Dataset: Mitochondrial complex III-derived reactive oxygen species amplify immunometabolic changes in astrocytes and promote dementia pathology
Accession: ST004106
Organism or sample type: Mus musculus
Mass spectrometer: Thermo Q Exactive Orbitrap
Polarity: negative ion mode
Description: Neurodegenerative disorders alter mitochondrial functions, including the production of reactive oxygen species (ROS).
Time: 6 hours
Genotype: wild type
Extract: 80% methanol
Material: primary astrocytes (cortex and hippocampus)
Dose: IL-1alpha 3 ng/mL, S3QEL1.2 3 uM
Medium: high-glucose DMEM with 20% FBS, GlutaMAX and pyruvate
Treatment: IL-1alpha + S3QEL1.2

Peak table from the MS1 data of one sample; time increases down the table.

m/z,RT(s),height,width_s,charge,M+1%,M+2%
378.981,818,2.9e4,9,-,-,-
276.895,818,2.8e4,16,-,-,-
261.073,819,6.2e4,11,-,-,-
476.958,819,5.2e4,13,-,-,-
499.988,819,3.2e4,13,-,-,-
416.966,819,3.1e4,14,-,-,-
243.062,819,3.1e4,8,-,-,-
359.003,819,3.0e4,5,-,-,-
342.929,821,4.0e5,23,1,6,-
184.977,821,1.5e5,9,-,-,-
361.029,821,1.4e5,11,-,-,-
139.051,821,4.2e4,256,-,-,-
263.962,821,3.3e4,16,-,-,-
184.970,821,3.1e4,23,-,-,-
151.061,821,2.9e4,38,-,-,-
445.016,822,2.6e5,11,1,11,-
163.051,822,3.0e4,46,-,-,-
121.041,822,3.0e4,18,-,-,-
402.010,823,3.1e5,15,1,14,-
807.098,823,1.1e5,16,-,-,-
184.996,823,8.4e4,24,-,-,-
338.066,823,5.6e4,14,-,-,-
317.099,823,4.4e4,10,-,-,-
818.590,823,4.2e4,15,-,-,-
829.080,824,1.2e5,14,1,28,-
905.074,824,4.5e4,15,-,-,-
851.060,824,3.2e4,14,-,-,-
731.104,826,1.7e5,15,1,29,-
457.993,826,1.4e5,13,-,-,-
340.940,826,1.4e5,28,-,-,-
126.031,826,1.0e5,64,-,-,-
246.062,826,7.3e4,16,-,-,-
163.040,826,3.9e4,210,-,-,-
503.092,826,3.1e4,9,-,-,-
306.067,827,3.4e5,14,2,25,-
633.127,827,2.7e5,14,1,23,-
192.023,827,5.9e4,66,-,-,-
247.166,827,4.7e4,18,-,-,-
135.031,827,4.6e4,24,-,-,-
247.057,827,3.9e4,10,-,-,-
393.007,827,3.3e4,10,-,-,-
163.015,827,3.2e4,234,-,-,-
753.083,827,3.1e4,14,-,-,-
146.046,828,3.9e5,15,-,-,-
190.035,828,2.5e5,13,-,-,-
184.977,828,2.2e5,23,-,-,-
227.202,828,3.4e4,278,-,-,-
205.035,829,3.0e5,15,-,-,-
797.137,829,2.0e5,11,1,33,10
302.010,829,8.9e4,14,-,-,-
156.001,829,7.2e4,289,-,-,-
376.010,829,7.0e4,19,-,-,-
129.030,829,4.8e4,268,-,-,-
819.118,829,4.0e4,13,-,-,-
430.945,829,3.9e4,19,-,-,-
319.007,829,3.9e4,13,-,-,-
927.055,829,3.8e4,16,-,-,-
113.061,829,3.7e4,81,-,-,-
611.184,829,3.3e4,12,-,-,-
178.044,829,3.0e4,73,-,-,-
285.910,831,8.8e4,14,-,-,-
586.059,831,7.2e4,18,-,-,-
376.028,831,5.6e4,11,-,-,-
233.154,831,4.7e4,147,-,-,-
377.013,831,4.0e4,18,-,-,-
447.000,832,7.5e4,14,-,-,-
147.020,832,6.0e4,277,-,-,-
170.046,832,5.5e4,269,-,-,-
620.857,832,3.4e4,13,-,-,-
92.747,832,3.4e4,9,-,-,-
500.885,832,3.2e4,13,-,-,-
178.051,832,3.1e4,224,-,-,-
380.939,833,2.5e5,22,-,-,-
281.969,833,2.0e5,24,-,-,-
412.934,833,1.2e5,13,-,-,-
184.992,833,1.0e5,27,-,-,-
554.123,833,8.9e4,14,-,-,-
490.938,833,8.0e4,13,-,-,-
392.960,833,6.6e4,11,-,-,-
377.967,833,5.1e4,13,-,-,-
165.030,833,3.7e4,242,-,-,-
133.041,833,3.6e4,103,-,-,-
256.236,833,3.3e4,244,-,-,-
128.040,833,3.1e4,53,-,-,-
266.976,833,3.0e4,15,-,-,-
185.001,833,2.9e4,11,-,-,-
402.921,834,3.7e5,15,-,-,-
304.944,834,3.2e5,17,-,-,-
378.964,834,1.9e5,11,-,-,-
206.967,834,1.8e5,17,-,-,-
500.900,834,9.8e4,17,-,-,-
287.963,834,5.7e4,23,-,-,-
124.051,834,4.3e4,224,-,-,-
524.842,834,3.9e4,10,-,-,-
184.999,834,3.6e4,23,-,-,-
150.056,834,3.4e4,256,-,-,-
261.007,836,1.9e5,23,-,-,-
404.885,836,1.9e5,19,-,-,-
118.998,836,1.2e5,21,-,-,-
445.004,836,6.2e4,13,-,-,-
